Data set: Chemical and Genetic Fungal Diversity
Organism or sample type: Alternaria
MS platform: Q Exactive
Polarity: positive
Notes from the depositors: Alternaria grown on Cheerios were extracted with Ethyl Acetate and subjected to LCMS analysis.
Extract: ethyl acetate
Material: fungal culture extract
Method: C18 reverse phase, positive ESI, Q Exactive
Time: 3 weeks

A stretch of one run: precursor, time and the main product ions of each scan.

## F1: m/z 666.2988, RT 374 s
147.1170 6
175.1481 5
187.1484 6
189.1279 6
256.0273 6
270.0426 4
274.0375 6
288.0533 6
322.0606 7
350.0563 10
377.0408 7
378.1235 5
392.0649 6
398.1410 13
407.1266 15
412.1573 27
424.1288 25
425.1302 7
428.1878 9
433.1035 8
434.1124 9
440.1889 9
449.1372 5
451.1163 94
452.1195 11
453.1849 4
469.1488 8
471.2083 5
483.2075 7
498.1958 5
595.2466 100
596.2498 20
623.2778 28
624.2800 8
648.2836 7
666.2953 47

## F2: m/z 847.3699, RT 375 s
105.0701 2
145.1012 2
175.1482 5
201.1639 9
229.1953 3
258.2793 5
336.0040 13
345.0165 5
350.0558 5
351.0632 3
374.0571 4
376.0350 2
391.0667 2
392.0664 94
393.0695 9
394.0440 2
395.0526 3
403.0580 2
406.0812 3
409.1335 3
432.0975 15
433.1002 3
443.0893 3
448.1291 100
449.1332 18
453.1607 3
476.1239 29
477.1286 5
487.1141 5
489.1577 2
588.2275 2
591.2147 2
606.2389 12
607.2430 3
650.2645 8
651.2682 2

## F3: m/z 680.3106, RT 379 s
147.1168 7
152.1068 4
175.1483 5
187.1484 6
189.1275 6
270.0424 9
288.0529 9
336.0766 10
341.0918 6
364.0715 13
391.0549 6
392.0644 4
392.1386 4
394.1458 4
406.0812 5
412.1570 39
413.1615 5
421.1417 14
438.1443 26
440.1892 13
442.2044 10
447.1189 9
448.1283 10
453.1839 5
463.1519 6
465.1318 100
466.1349 13
483.2069 10
485.2234 8
512.2100 6
609.2612 99
610.2645 20
637.2927 29
638.2963 6
662.3018 7
680.3094 50

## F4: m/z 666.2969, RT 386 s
95.0857 4
147.1168 6
175.1481 5
187.1485 5
189.1273 5
256.0265 6
274.0378 6
279.0856 4
322.0612 7
350.0563 10
377.0420 5
378.1226 5
392.0660 6
398.1409 11
407.1273 13
412.1570 25
424.1292 22
425.1314 5
428.1882 7
433.1038 9
434.1125 9
440.1886 8
448.1328 4
449.1370 6
451.1163 97
452.1196 11
469.1451 5
471.2090 6
483.2076 5
498.1926 4
595.2466 100
596.2496 19
623.2772 26
624.2806 7
648.2847 7
666.2958 50

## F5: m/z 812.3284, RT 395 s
168.1019 1
184.0734 1
334.9960 1
336.0038 9
345.0158 3
374.0557 2
391.0571 2
392.0664 64
393.0696 9
401.0789 1
405.0735 5
419.0894 21
420.0919 3
433.1041 2
447.1273 2
448.1290 100
449.1325 16
461.1367 4
466.1407 2
506.1238 1
507.1313 2
615.2231 17
616.2263 3

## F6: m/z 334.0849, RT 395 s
69.0700 3
81.0700 4
93.0697 2
95.0856 3
107.0856 3
109.1014 2
119.0856 2
120.0579 2
121.1012 2
123.1166 2
137.0961 2
158.9739 7
163.1481 3
164.1514 3
176.9845 4
181.9895 2
188.0557 3
189.0591 2
229.0863 2
252.0307 6
257.0810 17
270.0425 57
271.0451 4
275.0919 4
287.0558 3
288.0531 67
289.0549 6
292.0631 2
293.0584 100
294.0615 8
305.1939 3
311.0688 27
312.0728 3
315.1928 3
316.1962 2
334.0849 48

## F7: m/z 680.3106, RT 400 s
147.1170 7
152.1071 4
175.1484 5
187.1482 5
189.1274 5
270.0422 9
288.0529 10
336.0765 9
341.0922 5
364.0717 13
391.0544 6
392.0650 4
392.1387 4
406.0815 5
412.1569 39
413.1610 6
421.1418 13
438.1444 24
440.1891 13
442.2045 10
447.1185 11
448.1280 9
453.1843 4
462.1456 4
463.1514 6
465.1318 100
466.1347 12
483.2064 8
485.2238 8
512.2103 7
609.2613 92
610.2643 19
637.2930 27
638.2974 7
662.3002 6
680.3107 44

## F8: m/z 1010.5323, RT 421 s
147.1169 4
336.0765 4
341.0919 3
364.0717 7
406.0809 3
410.1405 3
412.1570 28
413.1611 3
421.1420 8
428.1520 7
438.1440 14
440.1895 9
442.2039 7
447.1190 5
448.1283 5
453.1837 4
463.1499 4
465.1319 62
466.1354 6
483.2066 7
484.2138 4
485.2234 5
512.2103 4
552.2031 8
609.2614 84
610.2646 14
623.2533 16
624.2534 3
637.2929 25
638.2969 4
662.3003 5
680.3106 100
681.3130 17
742.3758 6
813.4253 38
814.4282 9

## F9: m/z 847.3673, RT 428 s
105.0700 4
145.1013 6
175.1483 11
201.1639 22
229.1952 8
336.0040 15
345.0166 6
350.0558 6
351.0627 5
374.0560 4
376.0356 3
391.0566 8
392.0663 96
393.0692 10
394.0457 3
395.0523 5
403.0562 3
406.0814 6
409.1337 6
432.0973 24
433.0994 4
443.0888 6
448.1291 100
449.1342 22
453.1593 5
476.1240 48
477.1269 7
487.1153 8
489.1559 9
538.1763 3
588.2271 3
591.2128 3
606.2388 23
607.2419 4
635.2406 3
650.2648 12

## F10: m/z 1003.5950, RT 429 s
147.1169 3
175.1481 2
187.1484 2
189.1276 3
288.0531 2
336.0767 4
341.0919 3
364.0715 7
392.1393 3
406.0816 3
412.1570 23
413.1609 3
421.1418 8
438.1444 13
440.1887 8
442.2039 6
447.1173 4
448.1283 6
453.1836 4
462.1463 2
463.1501 5
465.1319 57
466.1348 7
483.2060 6
485.2234 5
512.2098 4
591.2518 2
607.2540 2
608.2640 3
609.2614 85
610.2645 15
637.2930 24
638.2966 5
662.3008 6
680.3107 100
681.3134 21

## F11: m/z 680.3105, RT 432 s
147.1170 8
152.1071 5
175.1482 6
184.0735 6
187.1483 5
189.1274 6
270.0412 9
288.0527 10
336.0764 11
341.0915 6
364.0719 15
391.0554 8
392.1393 5
394.1459 4
406.0813 6
412.1570 42
413.1620 6
421.1420 15
438.1444 24
440.1895 13
442.2040 11
447.1193 13
448.1277 11
462.1456 4
463.1514 6
465.1320 100
466.1347 16
483.2068 10
485.2233 9
512.2099 7
609.2617 97
610.2646 22
637.2930 30
638.2968 8
662.3014 7
680.3105 52

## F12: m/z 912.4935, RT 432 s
270.0421 12
288.0526 11
296.0649 10
408.1257 12
410.1411 25
412.1570 94
412.2816 12
413.1602 14
426.1346 8
428.1519 11
430.1678 34
440.1890 17
453.1834 11
465.1321 17
467.3131 18
482.1998 9
483.2066 16
484.2144 100
485.2208 17
501.2174 49
502.2248 70
503.2286 9
525.2413 35
526.2436 8
596.2546 8
607.2454 9
609.3008 11
679.3010 7
697.3135 25
769.3856 21
823.4348 8
841.4431 62
842.4469 21
869.4760 24
894.4852 9
912.4937 81

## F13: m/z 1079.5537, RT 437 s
147.1169 4
175.1481 4
187.1482 3
288.0531 3
336.0762 5
341.0918 4
364.0715 8
392.1398 3
406.0811 3
412.1568 29
413.1602 4
421.1418 9
438.1442 18
440.1890 10
442.2042 7
447.1187 5
448.1282 7
453.1853 5
463.1499 5
465.1318 67
466.1350 9
483.2064 9
484.2141 5
485.2231 6
512.2100 5
607.2499 4
609.2612 95
610.2645 16
637.2932 26
638.2971 5
662.3005 9
680.3105 100
681.3138 21
708.3055 6
820.4105 3
882.4459 6

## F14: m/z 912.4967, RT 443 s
288.0520 9
296.0651 19
297.0683 8
312.0390 19
408.1265 12
410.1408 22
412.1568 83
412.2812 12
413.1589 11
426.1352 9
428.1528 10
430.1675 33
440.1874 13
453.1848 8
465.1330 15
475.1521 7
482.1992 8
483.2065 15
484.2146 100
485.2196 21
501.2176 42
502.2246 65
503.2271 11
525.2408 34
596.2565 8
607.2463 11
609.3007 12
697.3137 25
769.3876 14
823.4322 10
841.4434 67
842.4468 26
869.4742 24
870.4763 8
894.4844 8
912.4963 90

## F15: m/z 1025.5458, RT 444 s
147.1172 3
175.1486 3
187.1485 3
201.1642 3
336.0759 4
341.0920 4
364.0721 6
392.0625 3
406.0818 3
412.1569 24
413.1607 6
421.1414 8
438.1444 14
439.1459 3
440.1892 8
442.2038 6
447.1169 4
448.1272 7
453.1833 4
463.1494 4
465.1319 57
466.1349 16
483.2077 6
484.2100 3
485.2203 4
512.2090 5
609.2614 89
610.2646 39
611.2647 4
637.2932 23
638.2955 12
662.3000 7
663.3019 4
680.3109 100
681.3136 48
682.3182 4

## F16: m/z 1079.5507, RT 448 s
147.1169 3
175.1480 3
189.1275 3
288.0528 3
336.0768 5
341.0917 3
364.0716 8
406.0805 4
412.1568 25
413.1615 3
421.1417 9
438.1445 17
440.1888 9
442.2038 7
447.1203 4
448.1286 6
453.1864 5
463.1492 5
465.1318 64
466.1352 8
483.2062 9
484.2144 5
485.2222 6
512.2099 4
608.2638 3
609.2612 91
610.2645 17
637.2933 25
638.2977 6
647.2780 3
662.3005 8
680.3105 100
681.3134 23
708.3061 5
820.4084 4
882.4460 6

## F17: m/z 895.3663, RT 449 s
67.0544 1
69.0700 1
71.0856 1
81.0699 1
99.0805 3
109.0285 2
109.1011 1
127.0389 2
295.0578 2
296.0654 100
297.0710 15
337.2732 1
405.1366 1
410.1407 1
453.2104 1
454.1662 1
456.1682 2
459.1777 27
460.1816 4
521.3096 1
593.2899 1
615.2610 2
621.2815 7
622.2852 1
683.3594 4
733.4481 1
867.3704 1
895.3586 12

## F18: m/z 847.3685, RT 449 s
105.0699 3
145.1013 4
175.1481 8
201.1639 16
229.1952 5
336.0038 14
345.0172 5
350.0557 6
351.0631 4
374.0557 4
376.0356 3
391.0630 2
392.0663 100
393.0691 11
394.0444 3
395.0521 4
403.0576 3
406.0818 5
409.1329 5
432.0974 19
433.1005 4
443.0883 5
448.1290 98
449.1334 19
453.1594 4
476.1239 38
477.1272 7
487.1158 6
489.1566 3
588.2281 3
591.2134 2
606.2388 17
607.2415 4
635.2394 3
650.2643 11
651.2672 3

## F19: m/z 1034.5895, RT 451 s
147.1167 3
187.1481 2
189.1275 3
270.0426 2
336.0761 3
341.0923 3
364.0712 6
391.0548 2
392.1393 2
406.0821 3
412.1567 22
413.1603 3
421.1418 7
438.1440 13
440.1889 7
442.2039 6
447.1175 4
448.1279 5
453.1850 4
463.1505 4
465.1316 56
466.1351 6
483.2064 6
485.2224 4
512.2089 4
606.2369 2
607.2542 3
608.2646 3
609.2610 87
610.2640 15
637.2928 25
638.2972 4
647.2781 2
662.3019 6
680.3102 100
681.3131 19

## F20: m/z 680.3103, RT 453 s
100.1122 4
147.1168 7
152.1071 4
175.1481 5
187.1482 6
189.1275 5
270.0417 9
288.0528 9
336.0766 9
341.0918 5
364.0718 14
391.0551 7
392.1393 4
406.0815 5
412.1569 37
413.1619 5
421.1420 13
438.1441 22
440.1890 12
442.2037 10
447.1186 11
448.1283 11
453.1843 5
462.1442 4
463.1528 6
465.1317 96
466.1345 11
483.2070 10
485.2228 8
512.2092 6
609.2612 100
610.2643 22
637.2928 29
638.2952 8
662.3004 8
680.3100 52

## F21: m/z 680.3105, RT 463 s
100.1121 4
147.1169 8
152.1071 5
175.1481 5
184.0734 7
187.1481 6
189.1275 7
270.0418 10
288.0529 10
336.0765 10
341.0919 6
364.0714 16
391.0538 7
392.1401 5
406.0812 6
412.1568 40
413.1607 7
421.1416 15
438.1441 26
440.1892 13
442.2040 12
447.1191 11
448.1271 11
453.1839 5
463.1511 6
465.1317 100
466.1345 15
483.2067 10
485.2236 8
512.2091 8
609.2613 100
610.2646 23
637.2930 31
638.2960 8
662.2986 7
680.3103 49

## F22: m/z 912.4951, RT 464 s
270.0424 11
288.0532 11
312.0389 10
408.1247 11
410.1411 25
412.1570 90
412.2808 13
413.1609 15
426.1354 8
428.1510 12
430.1675 33
440.1880 16
442.2032 8
453.1841 12
465.1322 18
482.1998 9
483.2060 16
484.2142 100
485.2202 19
501.2173 47
502.2248 69
503.2274 9
525.2413 38
526.2437 7
596.2535 8
607.2448 11
609.2989 11
697.3126 24
769.3862 19
823.4318 9
841.4430 69
842.4470 22
869.4744 26
870.4780 8
894.4818 10
912.4941 84

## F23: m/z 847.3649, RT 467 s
175.1481 5
184.0734 4
201.1638 5
229.1953 3
322.0602 2
334.9956 2
336.0039 12
345.0168 5
350.0558 5
351.0622 2
374.0564 4
391.0786 2
392.0663 86
393.0690 9
395.0509 2
403.0576 2
406.0777 2
419.0910 2
424.1291 5
432.0973 12
433.1009 3
434.1136 3
443.0886 3
448.1290 100
449.1331 17
451.1150 2
453.1553 2
476.1238 24
477.1281 4
487.1140 3
593.2279 2
606.2385 6
607.2436 2
635.2405 2
650.2637 6
651.2657 2

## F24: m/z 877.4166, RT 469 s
81.0675 9
95.0828 9
99.0776 8
232.0898 9
275.0905 9
336.0045 7
336.0760 12
364.0714 23
392.0661 57
392.1390 13
406.0801 8
412.1565 22
421.1431 11
435.0848 7
438.1446 67
439.1445 8
440.1884 7
448.1285 77
449.1321 11
462.1433 7
465.1318 69
466.1338 11
483.2069 25
597.4875 12
599.5039 7
605.2306 11
606.2385 8
607.2457 19
609.2612 72
610.2646 18
621.2712 13
637.2920 21
662.3004 48
663.3053 12
680.3104 100
681.3137 29

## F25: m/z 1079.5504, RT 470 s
147.1168 3
175.1481 4
288.0528 3
336.0768 5
341.0920 3
364.0714 8
406.0815 3
412.1568 29
413.1615 3
421.1416 9
438.1443 17
440.1892 8
442.2044 7
447.1178 4
448.1292 7
453.1854 6
463.1492 5
465.1318 64
466.1355 9
483.2061 8
484.2133 5
485.2221 6
512.2093 4
607.2525 4
609.2612 92
610.2642 18
637.2935 27
638.2969 6
662.3010 9
663.3048 3
680.3105 100
681.3140 25
708.3056 6
820.4109 4
838.4219 3
882.4476 7

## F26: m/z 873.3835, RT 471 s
69.0700 3
81.0699 4
83.0855 4
93.0699 4
95.0856 3
105.0699 3
107.0855 3
108.0935 2
109.1013 4
117.0699 6
119.0856 2
121.1012 3
131.0855 4
145.1012 4
159.1168 3
174.0674 2
187.1482 9
202.0625 11
215.1794 4
231.0652 3
241.0493 3
243.2107 10
244.2184 17
269.0446 4
274.0836 100
275.0907 48
276.0945 4
285.0756 7
313.0705 39
314.0739 4
341.0653 17
355.0810 8
356.0885 10
357.0947 3
557.2890 4
599.3008 3

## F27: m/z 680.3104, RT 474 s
100.1121 4
147.1168 7
152.1069 5
175.1482 6
187.1483 5
189.1275 5
270.0419 9
288.0527 9
336.0763 10
341.0916 5
364.0712 14
391.0542 7
392.1386 5
394.1458 4
406.0812 6
412.1567 37
413.1609 6
421.1413 16
438.1442 24
440.1886 14
442.2034 11
447.1183 12
448.1277 12
453.1841 4
463.1497 6
465.1317 99
466.1342 12
483.2064 10
485.2229 9
512.2095 7
609.2611 100
610.2640 21
637.2926 31
638.2961 7
662.2993 8
680.3100 52

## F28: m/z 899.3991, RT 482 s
99.0823 12
109.0304 13
296.0655 19
297.0694 14
364.0715 10
398.1415 28
412.1574 61
413.1621 12
416.1531 10
421.1423 12
438.1435 21
440.1894 15
442.2042 11
465.1317 88
466.1359 11
470.1991 30
471.2062 10
483.2076 14
484.2143 32
485.2207 17
487.2027 14
488.2082 20
501.2186 11
502.2249 23
511.2258 12
525.2413 12
609.2612 100
610.2640 20
637.2932 31
680.3105 95
681.3127 22
683.2974 12
755.3713 10
827.4285 30
828.4313 22
899.4055 79

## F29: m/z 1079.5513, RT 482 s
147.1170 3
175.1482 4
184.0735 4
336.0763 4
341.0916 3
364.0715 7
412.1569 24
413.1613 4
421.1421 7
438.1441 14
440.1890 8
442.2041 6
447.1198 5
448.1286 6
453.1861 5
463.1509 4
465.1318 58
466.1355 7
483.2073 8
484.2145 5
485.2231 6
512.2100 4
607.2514 4
609.2613 88
610.2645 16
637.2933 26
638.2980 5
662.3009 9
663.3066 3
680.3106 100
681.3138 23
708.3067 6
820.4105 4
838.4196 3
864.4350 3
882.4475 7

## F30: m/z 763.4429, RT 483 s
81.0699 5
86.0965 12
95.0856 4
120.9663 19
124.9999 5
164.0084 10
184.0736 100
185.0772 24
186.0780 17
214.1714 4
335.1666 10
337.2744 4
339.2896 5
341.0919 12
412.1573 39
413.1610 5
426.1354 9
426.2356 5
430.1682 5
440.1892 9
443.1400 4
444.1462 9
453.1852 9
455.2164 4
457.2334 9
459.2511 4
471.1714 7
472.1776 4
482.2008 5
483.2069 13
483.3087 7
513.1814 4
515.1971 6
692.3964 28
693.3997 9
763.4479 13

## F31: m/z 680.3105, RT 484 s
147.1169 7
152.1072 4
175.1480 6
187.1482 5
189.1276 5
270.0420 10
288.0529 10
336.0764 10
341.0923 6
364.0717 15
391.0582 7
392.1395 5
394.1465 5
406.0811 5
412.1569 40
413.1613 7
421.1418 14
438.1445 26
440.1890 14
442.2039 11
447.1190 13
448.1278 12
453.1845 4
462.1451 4
463.1520 6
465.1319 97
466.1350 13
483.2069 10
485.2231 9
512.2095 7
609.2615 100
610.2645 23
637.2932 31
638.2964 8
662.3008 7
680.3107 50

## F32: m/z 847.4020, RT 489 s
86.0964 6
184.0733 13
217.1949 4
286.0607 5
311.0450 10
322.0604 14
336.0040 14
345.0167 5
350.0554 21
370.1170 3
374.0550 4
377.0804 4
378.0503 12
378.1240 9
391.0859 6
392.0663 90
393.0692 11
406.1231 7
424.1290 78
425.1320 9
434.1132 40
435.1171 7
438.1433 6
448.1289 100
449.1318 16
451.1161 24
452.1196 4
462.1429 4
475.1413 5
476.1192 4
485.1856 12
581.2313 3
593.2302 24
594.2336 6
607.2442 5
650.3016 11

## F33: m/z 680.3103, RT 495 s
147.1169 6
152.1071 4
175.1481 5
187.1482 6
189.1276 6
270.0423 9
288.0530 9
336.0764 9
341.0915 6
364.0717 14
391.0542 6
392.0644 4
392.1399 5
406.0816 5
412.1570 37
413.1611 6
421.1417 14
438.1446 25
440.1888 12
442.2041 9
447.1190 11
448.1278 11
453.1848 4
462.1447 4
463.1508 6
465.1319 93
466.1350 14
483.2067 10
485.2230 8
512.2096 6
609.2614 100
610.2646 22
637.2929 31
638.2960 7
662.3002 8
680.3107 48

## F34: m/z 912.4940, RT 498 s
270.0424 11
288.0527 10
408.1255 11
410.1413 24
412.1570 89
412.2815 14
413.1607 14
426.1345 7
428.1518 9
430.1676 31
440.1886 14
442.2039 7
453.1842 9
465.1320 15
466.2038 7
482.1999 8
483.2068 15
484.2144 100
485.2195 22
501.2174 46
502.2248 66
503.2295 10
525.2411 33
596.2543 9
607.2453 11
609.2994 11
679.3022 8
697.3136 23
769.3856 15
823.4332 8
841.4428 60
842.4464 22
869.4747 24
870.4779 9
894.4813 9
912.4938 75

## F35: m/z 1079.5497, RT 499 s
147.1168 3
175.1483 4
184.0735 4
187.1485 3
336.0764 5
364.0714 8
392.1385 3
406.0815 4
412.1568 28
413.1610 4
421.1420 9
438.1443 18
440.1888 9
442.2043 7
447.1177 5
448.1279 6
453.1859 5
463.1505 4
465.1319 68
466.1351 8
483.2065 9
484.2149 5
485.2237 5
512.2098 4
607.2510 5
609.2614 91
610.2645 18
637.2938 28
638.2963 6
662.3010 9
680.3107 100
681.3144 23
708.3062 6
820.4078 4
864.4412 3
882.4485 8

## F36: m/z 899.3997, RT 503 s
147.1169 6
163.0240 5
189.1275 5
236.0893 7
270.0423 5
336.0762 7
341.0915 6
364.0713 11
398.1412 6
412.1570 43
413.1612 7
421.1418 13
438.1441 22
440.1891 13
442.2040 10
447.1189 8
448.1280 9
453.1845 7
463.1503 6
465.1317 89
466.1343 11
470.1989 6
483.2066 10
484.2141 9
485.2223 9
488.2092 5
512.2099 6
609.2612 100
610.2642 22
637.2928 29
638.2953 7
662.3007 7
680.3105 89
681.3135 22
702.2932 5
827.4291 6

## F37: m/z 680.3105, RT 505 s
100.1121 5
147.1169 6
175.1483 5
187.1482 6
189.1277 6
270.0424 9
288.0529 9
336.0767 10
341.0917 5
364.0719 15
391.0541 7
392.0652 5
392.1394 7
394.1470 5
406.0815 5
412.1569 39
413.1617 6
421.1423 14
438.1444 28
440.1891 12
442.2046 11
447.1197 16
448.1286 13
462.1438 5
463.1513 7
465.1320 94
466.1349 12
483.2068 12
485.2229 9
512.2101 7
609.2615 100
610.2644 20
637.2930 30
638.2960 7
662.3011 9
680.3107 53

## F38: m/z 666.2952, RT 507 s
147.1169 7
175.1483 5
187.1483 6
189.1275 6
270.0422 6
288.0523 6
322.0604 5
336.0764 5
350.0559 8
364.0715 6
392.0641 6
398.1414 20
407.1267 13
412.1576 18
424.1288 23
426.1765 6
428.1890 5
433.1031 9
434.1124 10
438.1442 9
439.1483 11
448.1265 6
449.1354 8
451.1162 100
452.1190 12
465.1316 9
466.1346 7
469.1932 5
483.2094 5
595.2465 98
596.2497 19
608.2501 5
623.2770 30
624.2816 7
648.2863 7
666.2966 48

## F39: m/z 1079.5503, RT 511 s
147.1168 4
175.1481 4
184.0734 6
187.1482 3
336.0761 5
341.0914 4
364.0711 7
406.0811 4
412.1566 28
413.1617 4
421.1417 9
438.1440 17
440.1886 9
442.2039 7
447.1190 4
448.1281 7
453.1846 5
463.1485 5
465.1317 64
466.1345 8
483.2063 9
484.2135 5
485.2231 5
512.2099 4
607.2500 4
609.2611 92
610.2642 16
637.2935 25
638.2971 6
662.3011 9
663.3052 3
680.3105 100
681.3138 23
708.3044 6
820.4095 4
882.4469 7

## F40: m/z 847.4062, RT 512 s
86.0965 7
184.0734 31
286.0614 6
311.0451 9
322.0609 15
336.0043 11
345.0172 4
350.0558 19
364.0719 7
378.0508 14
378.1224 8
391.0840 5
392.0663 78
393.0693 9
406.0722 6
406.1291 5
412.1571 6
424.1291 80
425.1318 12
434.1132 46
435.1204 8
438.1439 18
448.1289 100
449.1323 17
451.1158 27
462.1443 8
465.1314 16
475.1402 5
485.1851 12
499.2054 6
593.2307 30
594.2334 7
607.2460 12
609.2600 10
650.3010 15
680.3102 10
